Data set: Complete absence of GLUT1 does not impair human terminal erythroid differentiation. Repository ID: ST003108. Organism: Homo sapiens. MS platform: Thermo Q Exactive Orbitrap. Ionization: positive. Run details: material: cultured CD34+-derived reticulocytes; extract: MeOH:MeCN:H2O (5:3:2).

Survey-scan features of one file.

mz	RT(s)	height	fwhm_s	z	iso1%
373.0496	43	3.7e4	7	-	-
129.1023	43	2.9e4	30	-	-
278.8804	43	1.5e5	5	-	-
231.9880	43	4.7e4	6	-	-
135.0027	43	4.4e4	4	-	-
127.0867	43	3.9e4	9	-	-
147.1684	43	3.8e4	4	-	-
305.0003	43	3.7e4	5	-	-
222.0983	43	3.5e4	8	-	-
379.2114	43	1.5e5	7	1	17
98.0605	43	3.9e4	5	-	-
350.9837	43	3.3e4	6	-	-
111.0920	43	2.4e4	4	-	-
206.0552	43	2.2e4	2	-	-
262.9064	44	1.1e5	5	-	-
398.8391	44	3.3e4	4	-	-
260.8699	44	2.6e4	2	-	-
88.0763	45	1.6e5	7	-	-
76.0764	45	1.2e5	7	-	-
117.1024	45	1.1e5	7	-	-
127.9793	45	4.1e4	6	-	-
586.1681	45	3.8e4	5	-	-
170.0963	45	2.5e4	58	-	-
160.0967	45	2.0e4	3	-	-
171.1490	45	9.6e4	81	-	-
90.0920	45	3.8e4	62	-	-
170.0922	45	2.3e4	4	-	-
116.1072	45	2.2e4	4	-	-
153.1272	45	1.9e4	2	-	-
284.1635	45	8.2e4	6	-	-
317.1960	45	7.6e4	7	-	-
171.0051	45	6.7e4	10	-	-
319.1933	45	2.9e4	2	-	-
106.0866	46	4.0e4	5	-	-
291.9065	46	2.3e4	7	-	-
391.0013	46	2.0e4	8	-	-
272.8620	46	1.8e4	2	-	-
185.1535	46	1.6e4	3	-	-
113.1076	46	2.5e4	57	-	-
100.0636	46	2.5e4	3	-	-
141.0024	46	2.4e4	3	-	-
229.9065	47	6.2e4	10	-	-
99.0140	47	3.8e4	4	-	-
177.9575	47	2.5e4	12	-	-
364.0648	47	2.4e4	2	-	-
146.0810	47	2.4e4	24	-	-
174.9567	47	2.3e4	15	-	-
89.0715	47	2.2e4	4	-	-
110.0604	47	2.0e4	9	-	-
186.9926	47	1.8e4	5	-	-
171.1377	47	1.6e4	2	-	-
371.1007	47	1.3e5	66	-	-
182.0288	47	9.4e4	6	-	-
159.0130	47	6.8e4	6	-	-
110.0716	47	4.6e4	11	-	-
360.1495	47	4.4e4	12	-	-
142.9664	47	3.9e4	9	-	-
157.1222	47	3.6e4	57	-	-
90.0089	47	3.3e4	6	-	-
234.9562	47	2.7e4	18	-	-
373.0970	47	2.6e4	46	-	-
228.8986	47	2.3e4	6	-	-
231.9034	47	2.0e4	8	-	-
233.0587	47	1.9e5	4	-	-
635.1399	47	1.7e5	4	1	27
200.1027	47	1.5e5	4	-	-
362.0097	47	8.0e4	4	-	-
155.0813	47	7.6e4	4	-	-
615.1729	47	7.5e4	3	-	-
356.0756	47	7.3e4	17	-	-
615.1529	47	6.3e4	5	-	-
637.1571	47	5.8e4	2	-	-
397.9865	47	5.0e4	4	-	-
459.9864	47	4.7e4	4	-	-
349.0174	47	4.7e4	8	-	-
116.0167	47	4.3e4	4	-	-
519.1237	47	3.5e4	3	-	-
245.0586	47	3.3e4	4	-	-
272.0524	47	3.2e4	3	-	-
224.9481	47	3.2e4	6	-	-
383.9913	47	3.1e4	4	-	-
188.8798	47	2.9e4	9	-	-
364.1167	47	2.5e4	4	-	-
659.1379	47	2.5e4	3	-	-
283.2627	47	2.1e4	56	-	-
412.1377	48	1.1e5	4	-	-
162.0217	48	8.9e4	4	-	-
76.0226	48	6.7e4	3	-	-
291.0636	48	3.9e4	4	-	-
133.0317	48	3.3e4	5	-	-
115.0869	48	2.9e4	21	-	-
91.0065	48	2.5e4	8	-	-
741.1939	48	2.0e4	56	-	-
250.8799	48	1.9e4	5	-	-
183.0762	48	2.8e5	4	-	-
142.0320	48	4.5e4	4	-	-
129.9345	48	3.4e4	17	-	-
215.1387	48	1.9e4	3	-	-
470.1432	48	2.2e5	4	1	21
172.9562	48	2.1e5	18	-	-
